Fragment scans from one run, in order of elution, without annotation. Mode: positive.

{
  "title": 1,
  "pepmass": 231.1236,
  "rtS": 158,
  "ms2": [[184.170, 100], [213.110, 69], [231.121, 62], [185.182, 43], [185.151, 28], [117.071, 28], [158.087, 27], [214.121, 26], [220.958, 19], [157.136, 17], [160.129, 17], [158.141, 14]]
}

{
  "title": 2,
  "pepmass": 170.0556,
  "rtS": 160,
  "ms2": [[170.059, 100], [123.117, 26], [153.089, 18], [155.037, 18], [143.110, 17], [162.007, 16], [109.062, 14], [93.068, 14]]
}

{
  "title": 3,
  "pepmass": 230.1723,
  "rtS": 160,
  "ms2": [[230.176, 100], [184.170, 87], [166.157, 34], [203.124, 19], [160.131, 18], [198.064, 16], [104.086, 15], [170.072, 15], [185.171, 14], [195.099, 13], [157.140, 12], [226.075, 12], [213.107, 8], [209.086, 7], [223.128, 6], [213.032, 2]]
}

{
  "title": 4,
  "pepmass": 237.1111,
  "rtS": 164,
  "ms2": [[219.102, 100], [189.084, 36], [192.103, 28], [237.114, 24], [174.071, 20], [175.074, 18], [120.080, 18], [166.088, 14], [187.071, 13], [201.089, 10], [221.120, 7], [131.085, 6], [178.094, 6], [190.090, 6], [220.107, 6], [123.079, 6], [189.112, 6], [235.087, 4], [159.081, 4]]
}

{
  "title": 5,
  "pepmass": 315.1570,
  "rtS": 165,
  "ms2": [[211.076, 100], [237.092, 62], [149.061, 58], [279.134, 52], [120.079, 49], [299.156, 44], [277.126, 43], [86.095, 35], [198.080, 33], [295.195, 32], [109.032, 28], [235.133, 28], [226.090, 25], [313.156, 25], [297.140, 24], [93.037, 23], [183.100, 22], [236.087, 21], [209.118, 21], [247.092, 21], [261.120, 21], [307.162, 21]]
}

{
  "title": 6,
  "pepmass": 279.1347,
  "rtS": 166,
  "ms2": [[190.078, 100], [145.105, 66], [253.085, 65], [192.115, 62], [149.019, 56], [211.088, 55], [215.119, 55], [203.081, 53], [243.164, 53], [159.043, 47], [162.999, 46], [194.114, 46], [262.105, 46], [261.246, 44], [243.084, 39], [202.096, 32], [195.118, 31], [263.140, 28], [249.115, 27], [120.044, 19], [171.143, 19], [233.068, 13]]
}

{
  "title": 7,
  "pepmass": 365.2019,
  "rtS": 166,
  "ms2": [[166.089, 100], [219.150, 97], [120.078, 66], [347.196, 62], [247.142, 56], [167.065, 54], [259.142, 49], [183.150, 44], [219.104, 43], [287.144, 43], [175.036, 41], [193.054, 39], [171.145, 36], [134.106, 36], [237.109, 34], [345.124, 34], [177.069, 33], [221.149, 33], [187.153, 32], [239.141, 32], [121.036, 32], [272.167, 32]]
}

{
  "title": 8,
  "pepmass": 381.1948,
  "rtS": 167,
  "ms2": [[381.199, 100], [363.187, 29], [345.142, 20], [363.149, 19], [364.167, 14], [179.069, 12], [309.175, 11], [342.872, 11], [379.169, 9], [166.086, 9], [249.109, 9], [364.195, 9], [326.179, 8], [206.092, 8], [325.167, 8], [218.138, 8], [109.098, 8], [344.190, 8], [213.025, 8], [149.093, 7], [226.159, 7], [236.113, 7]]
}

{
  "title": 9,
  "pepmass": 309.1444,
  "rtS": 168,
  "ms2": [[309.147, 100], [307.146, 14], [159.070, 8], [249.145, 7], [177.112, 6], [181.054, 6], [237.093, 6], [237.145, 6], [290.140, 6], [209.104, 5], [292.128, 5], [147.075, 5], [105.066, 5], [153.091, 5], [216.088, 5], [263.066, 5], [251.174, 5], [275.154, 5], [290.075, 5], [253.131, 4], [293.207, 4], [242.069, 4]]
}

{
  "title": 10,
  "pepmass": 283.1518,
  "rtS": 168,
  "ms2": [[283.151, 100], [265.144, 35], [225.115, 19], [143.077, 17], [121.028, 14], [183.095, 14], [169.112, 12], [214.190, 11], [121.097, 11], [266.157, 11], [97.101, 10], [249.201, 10], [123.039, 10], [130.086, 10], [224.093, 9], [210.106, 9], [234.059, 9], [149.132, 9], [256.067, 9], [181.052, 9], [101.057, 8], [207.100, 8]]
}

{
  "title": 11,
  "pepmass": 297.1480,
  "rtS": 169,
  "ms2": [[279.137, 100], [237.089, 64], [261.123, 30], [295.151, 26], [111.079, 24], [239.108, 24], [99.043, 20], [257.256, 20], [175.149, 18], [133.088, 17], [204.079, 17], [209.101, 15], [219.087, 15], [198.120, 14], [258.247, 14], [235.090, 14], [257.082, 14], [264.112, 14], [183.096, 13], [207.066, 13], [183.075, 13], [191.122, 12]]
}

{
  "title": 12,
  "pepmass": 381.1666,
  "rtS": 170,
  "ms2": [[379.185, 100], [233.120, 95], [249.120, 81], [219.099, 75], [126.063, 67], [207.066, 67], [234.127, 66], [363.150, 64], [117.054, 62], [229.051, 61], [130.103, 56], [363.191, 55], [215.142, 53], [194.115, 52], [123.088, 51], [139.050, 50], [178.093, 47], [165.062, 45], [165.090, 43], [164.072, 42], [230.053, 42], [194.178, 41]]
}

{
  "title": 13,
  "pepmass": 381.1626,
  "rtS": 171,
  "ms2": [[233.119, 100], [207.064, 39], [363.180, 39], [365.168, 31], [181.046, 31], [249.109, 30], [266.150, 24], [379.167, 22], [182.083, 22], [239.092, 21], [208.069, 20], [158.073, 18], [187.141, 18], [130.049, 17], [263.148, 16], [379.240, 16], [239.116, 15], [364.215, 15], [309.120, 15], [159.071, 14], [168.096, 14], [184.063, 14]]
}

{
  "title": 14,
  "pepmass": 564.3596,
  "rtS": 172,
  "ms2": [[564.364, 100], [547.327, 42], [133.082, 36], [307.151, 35], [175.096, 16], [459.284, 15], [193.060, 14], [267.151, 12], [259.120, 12], [107.051, 11], [376.105, 11], [201.096, 10], [139.101, 10], [361.244, 10], [223.103, 9], [362.021, 9], [127.077, 9], [283.145, 9], [405.159, 9], [80.943, 9], [303.123, 9], [309.093, 8]]
}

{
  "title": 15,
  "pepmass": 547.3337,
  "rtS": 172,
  "ms2": [[285.131, 100], [547.339, 74], [279.125, 70], [307.153, 54], [184.155, 51], [221.141, 50], [327.209, 39], [283.138, 35], [213.086, 34], [545.237, 33], [249.923, 30], [284.163, 27], [309.174, 27], [303.080, 27], [349.190, 27], [249.108, 26], [177.116, 25], [369.180, 25], [317.066, 25], [196.084, 25], [337.172, 25], [387.146, 25]]
}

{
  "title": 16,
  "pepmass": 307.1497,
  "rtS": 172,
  "ms2": [[145.053, 100], [203.145, 82], [235.153, 78], [291.083, 76], [282.134, 71], [285.112, 70], [173.130, 68], [272.162, 66], [263.133, 63], [253.148, 60], [230.097, 59], [195.104, 58], [177.161, 57], [97.062, 56], [193.117, 56], [216.150, 56], [271.151, 56], [243.163, 53], [305.096, 53], [289.138, 51], [197.147, 46], [305.147, 46]]
}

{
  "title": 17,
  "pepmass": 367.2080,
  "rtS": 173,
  "ms2": [[367.205, 100], [236.136, 31], [365.196, 29], [349.172, 16], [365.129, 7], [365.158, 7], [223.135, 6], [201.126, 6], [241.075, 6], [219.123, 6], [229.126, 5], [321.150, 5], [331.116, 5], [164.105, 5], [244.125, 5], [198.051, 5], [173.129, 5], [121.084, 5], [319.105, 5], [275.164, 4], [187.072, 4], [267.161, 4]]
}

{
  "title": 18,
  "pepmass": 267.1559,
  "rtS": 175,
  "ms2": [[267.153, 100], [249.109, 59], [250.111, 6], [216.073, 3], [159.080, 2], [187.070, 2], [157.062, 2], [171.077, 2], [231.101, 2], [204.081, 2], [189.090, 1], [161.098, 1], [167.074, 1], [197.097, 1], [99.047, 1], [127.073, 1], [175.111, 1], [218.093, 1]]
}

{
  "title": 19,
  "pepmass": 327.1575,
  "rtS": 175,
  "ms2": [[163.073, 100], [295.129, 84], [325.197, 81], [137.060, 73], [247.131, 51], [311.216, 51], [263.108, 48], [195.140, 48], [165.091, 46], [273.192, 41], [219.107, 40], [211.072, 39], [325.153, 38], [167.093, 37], [237.212, 34], [262.188, 34], [157.063, 34], [177.125, 34], [211.161, 32], [225.147, 32], [247.079, 32], [173.135, 31]]
}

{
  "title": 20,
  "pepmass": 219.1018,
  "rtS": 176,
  "ms2": [[219.101, 100], [189.088, 37], [159.077, 18], [174.063, 18], [191.109, 13], [203.111, 9], [123.118, 8], [120.080, 8], [186.066, 6], [124.090, 6], [177.079, 6], [135.119, 5], [163.075, 5]]
}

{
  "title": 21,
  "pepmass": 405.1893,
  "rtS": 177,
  "ms2": [[167.072, 100], [405.188, 49], [387.184, 28], [369.218, 21], [181.089, 19], [355.150, 15], [219.113, 14], [403.128, 14], [123.084, 14], [367.086, 13], [152.063, 12], [295.125, 12], [245.112, 11], [279.141, 11], [353.036, 11], [159.049, 11], [193.080, 11], [211.127, 11], [243.135, 11], [120.082, 11], [223.029, 11], [279.167, 10]]
}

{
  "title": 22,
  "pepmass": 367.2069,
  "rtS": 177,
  "ms2": [[367.208, 100], [235.114, 9], [365.147, 9], [365.195, 8], [143.113, 8], [121.067, 8], [226.147, 8], [179.111, 7], [189.126, 7], [347.147, 7], [307.195, 7], [122.102, 7], [331.192, 6], [165.019, 6], [191.133, 6], [207.144, 6], [149.063, 6], [365.224, 6], [140.067, 5], [191.081, 5], [88.019, 5], [305.035, 5]]
}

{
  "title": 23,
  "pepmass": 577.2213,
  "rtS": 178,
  "ms2": [[577.219, 100], [445.183, 17], [245.082, 13], [317.061, 12], [275.128, 12], [267.162, 10], [293.144, 10], [425.207, 8], [191.080, 7], [249.111, 7], [309.168, 7], [305.132, 6], [277.140, 6], [227.158, 6], [197.083, 5], [225.057, 5], [156.082, 5], [181.053, 5], [271.042, 5], [315.145, 5], [291.116, 5], [301.117, 5]]
}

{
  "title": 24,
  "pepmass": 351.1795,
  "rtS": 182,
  "ms2": [[351.184, 100], [349.186, 30], [189.116, 19], [293.074, 18], [214.123, 18], [210.053, 16], [201.122, 15], [317.172, 15], [349.110, 14], [267.120, 14], [247.110, 13], [175.977, 13], [285.110, 13], [189.084, 12], [121.041, 12], [206.135, 12], [169.095, 10], [187.074, 10], [333.153, 10], [336.148, 10], [202.006, 10], [278.091, 10]]
}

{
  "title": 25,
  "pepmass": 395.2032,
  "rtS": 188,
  "ms2": [[395.208, 100], [125.093, 22], [279.135, 19], [393.233, 14], [347.189, 12], [201.106, 11], [302.184, 11], [197.049, 11], [167.067, 11], [251.164, 10], [291.160, 10], [375.236, 9], [309.172, 9], [357.213, 9], [377.204, 9], [283.176, 9], [333.170, 9], [137.105, 9], [321.142, 9], [343.194, 9], [393.087, 9], [318.207, 9]]
}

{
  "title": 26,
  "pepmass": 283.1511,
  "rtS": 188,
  "ms2": [[283.150, 100], [266.146, 13], [173.096, 12], [123.084, 12], [194.120, 12], [265.249, 11], [267.165, 11], [263.893, 11], [189.108, 11], [247.244, 11], [99.046, 10], [209.114, 10], [205.125, 10], [243.222, 9], [125.055, 9], [248.162, 9], [265.111, 9], [227.143, 8], [263.168, 8], [164.070, 8], [245.162, 7], [149.098, 7]]
}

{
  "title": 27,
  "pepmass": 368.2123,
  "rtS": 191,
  "ms2": [[368.215, 100], [366.197, 20], [333.204, 20], [153.089, 16], [275.165, 16], [167.064, 14], [350.246, 14], [210.069, 13], [277.098, 12], [225.126, 12], [183.103, 11], [193.072, 11], [366.024, 11], [127.075, 10], [193.090, 10], [349.194, 10], [239.049, 10], [249.154, 9], [295.145, 9], [312.027, 9], [211.129, 9], [263.110, 8]]
}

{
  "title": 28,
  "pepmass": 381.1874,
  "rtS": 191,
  "ms2": [[381.189, 100], [379.215, 98], [379.175, 87], [229.052, 35], [309.196, 26], [171.063, 25], [175.036, 25], [219.104, 25], [215.149, 24], [356.108, 23], [336.214, 22], [267.119, 22], [229.080, 20], [363.171, 20], [138.022, 19], [239.100, 19], [246.148, 19], [319.133, 19], [95.082, 19], [181.091, 19], [147.048, 19], [347.223, 19]]
}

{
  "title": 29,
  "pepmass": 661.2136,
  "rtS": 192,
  "ms2": [[181.050, 100], [319.108, 29], [207.059, 27], [210.146, 24], [182.051, 20], [151.038, 19], [255.115, 16], [595.327, 16], [404.026, 15], [207.094, 14], [366.186, 14], [79.054, 14], [105.073, 14], [405.138, 14], [157.083, 13], [211.130, 13], [341.135, 13], [429.254, 13], [443.181, 13], [273.113, 12], [161.041, 12], [123.078, 12]]
}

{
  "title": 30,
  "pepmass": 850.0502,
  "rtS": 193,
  "ms2": [[808.003, 100], [850.052, 53], [675.986, 24], [809.010, 16], [550.169, 13], [299.928, 10], [245.940, 7], [323.183, 7], [422.974, 7], [247.932, 6], [677.004, 6], [227.930, 6], [169.097, 6], [344.178, 6], [583.966, 6], [328.973, 6], [439.089, 6], [359.949, 6], [549.157, 6], [232.925, 6], [327.191, 6], [531.185, 6]]
}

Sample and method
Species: Homo sapiens
MS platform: maXis
Study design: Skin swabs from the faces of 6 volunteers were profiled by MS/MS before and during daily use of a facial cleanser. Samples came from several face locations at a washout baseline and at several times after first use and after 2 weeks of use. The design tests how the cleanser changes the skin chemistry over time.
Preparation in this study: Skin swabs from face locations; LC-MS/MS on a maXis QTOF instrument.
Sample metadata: material: facial skin swab; time: day 1, 24 hours after first use; treatment: Colgate facial cleanser
Project: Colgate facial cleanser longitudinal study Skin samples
